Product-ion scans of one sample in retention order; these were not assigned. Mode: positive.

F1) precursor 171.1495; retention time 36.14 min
72.0455|26, 83.0866|6, 89.0719|55, 114.9621|2, 171.1500|100

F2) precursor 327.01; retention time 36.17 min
89.9185|3, 98.9850|100, 174.9931|56, 244.9333|4, 251.0006|17

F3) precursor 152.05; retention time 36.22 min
58.0663|13, 59.0741|18, 89.0605|1, 135.0815|2, 152.0479|100

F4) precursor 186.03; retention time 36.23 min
73.9639|2, 81.0121|2, 83.0867|4, 88.0226|34, 114.9615|2, 130.9388|3, 137.0700|2, 139.0190|2, 163.0188|83, 181.0294|100

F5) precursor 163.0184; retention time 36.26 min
72.0459|4, 105.0343|32, 115.1118|4, 139.0186|8, 139.9266|4, 163.0188|100

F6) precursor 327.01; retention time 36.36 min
65.0904|3, 98.9850|100, 174.9930|55, 251.0011|19

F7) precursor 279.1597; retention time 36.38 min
57.0709|6, 149.0240|100, 167.0349|14, 213.8601|4

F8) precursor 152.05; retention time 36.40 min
58.0663|11, 59.0741|18, 83.8980|1, 152.0478|100

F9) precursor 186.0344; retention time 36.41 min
50.9154|2, 83.0866|6, 88.0225|52, 130.9393|3, 163.0189|100, 181.0296|94

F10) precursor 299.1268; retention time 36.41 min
53.9432|3, 130.9390|50, 153.0141|5, 187.0020|100, 243.0646|19

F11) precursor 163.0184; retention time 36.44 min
83.9218|4, 105.0344|32, 121.0082|3, 139.0189|9, 163.0190|100

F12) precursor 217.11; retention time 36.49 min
50.9561|5, 68.0507|7, 98.0474|8, 111.0449|28, 155.0706|49, 173.0822|56, 217.1076|100

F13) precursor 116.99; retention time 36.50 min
56.9659|18, 58.0663|23, 59.0741|23, 70.0662|51, 71.9527|5, 72.0455|5, 88.0767|100, 92.0609|5, 98.9762|53, 116.9867|64

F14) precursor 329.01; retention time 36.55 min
73.9266|3, 83.0475|3, 98.9850|100, 174.9929|33, 176.9899|19, 252.9974|8, 277.2410|4

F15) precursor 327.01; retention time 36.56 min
98.9852|100, 158.0830|3, 174.9933|40, 175.1601|3, 251.0016|16, 265.8728|4, 304.1806|4

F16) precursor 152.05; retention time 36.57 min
58.0663|14, 59.0291|1, 59.0741|16, 124.9200|1, 125.9288|1, 152.0479|100

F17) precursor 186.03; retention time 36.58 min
83.0863|6, 88.0226|57, 130.9392|4, 142.0695|5, 163.0189|92, 181.0296|100

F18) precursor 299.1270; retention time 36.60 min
57.0711|5, 101.0404|4, 116.8646|4, 130.9391|49, 139.8610|3, 153.0133|7, 187.0021|100, 243.0649|19

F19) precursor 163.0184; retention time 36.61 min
105.0341|33, 121.0079|4, 139.0193|15, 163.0190|100

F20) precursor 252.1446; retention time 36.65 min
59.0501|2, 69.0346|4, 98.9851|53, 104.1079|31, 174.9924|4, 241.9879|5, 252.1449|100

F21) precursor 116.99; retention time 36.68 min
56.9658|23, 58.0663|30, 59.0741|36, 70.0663|47, 71.9531|5, 76.9344|5, 88.0767|100, 98.9764|53, 115.0704|5, 116.9868|64

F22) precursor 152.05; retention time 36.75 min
50.0025|1, 58.0663|15, 59.0741|17, 71.0487|1, 124.9945|1, 152.0479|100

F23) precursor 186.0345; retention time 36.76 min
57.0709|5, 83.0867|5, 88.0225|67, 96.9305|3, 130.9391|7, 139.0184|5, 163.0189|100, 179.0598|3, 181.0295|94

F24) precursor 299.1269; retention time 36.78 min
57.0711|3, 130.9390|47, 153.0143|7, 187.0019|100, 243.0646|18

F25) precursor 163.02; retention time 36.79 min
60.0233|3, 69.9292|3, 100.0910|4, 105.0344|26, 121.0086|7, 139.0188|15, 163.0189|100

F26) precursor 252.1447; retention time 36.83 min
52.0343|2, 69.0344|2, 98.9851|51, 104.1079|31, 131.9702|2, 132.1019|5, 241.9883|5, 252.1450|100

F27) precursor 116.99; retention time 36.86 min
56.9658|24, 58.0663|29, 59.0502|8, 59.0742|35, 70.0662|49, 71.9531|8, 88.0767|100, 90.0379|6, 98.9764|56, 116.9867|85

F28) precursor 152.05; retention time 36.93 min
58.0662|11, 59.0740|20, 107.1300|1, 152.0479|100

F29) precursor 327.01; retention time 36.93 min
98.9850|100, 126.0124|4, 174.9928|43, 251.0002|17

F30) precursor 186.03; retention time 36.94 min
69.1024|4, 83.0866|9, 88.0225|75, 121.0084|5, 130.9391|9, 139.0188|5, 163.0188|100, 181.0296|96

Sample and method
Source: Microbacterium_sp
MS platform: Q Exactive
Preparation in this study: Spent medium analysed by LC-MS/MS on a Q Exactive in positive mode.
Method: Q Exactive, positive mode, LC-MS/MS
Material: spent medium
Treatment: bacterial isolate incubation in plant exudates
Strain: URHA0036
Title: Avena isolates exudates uptake
MassIVE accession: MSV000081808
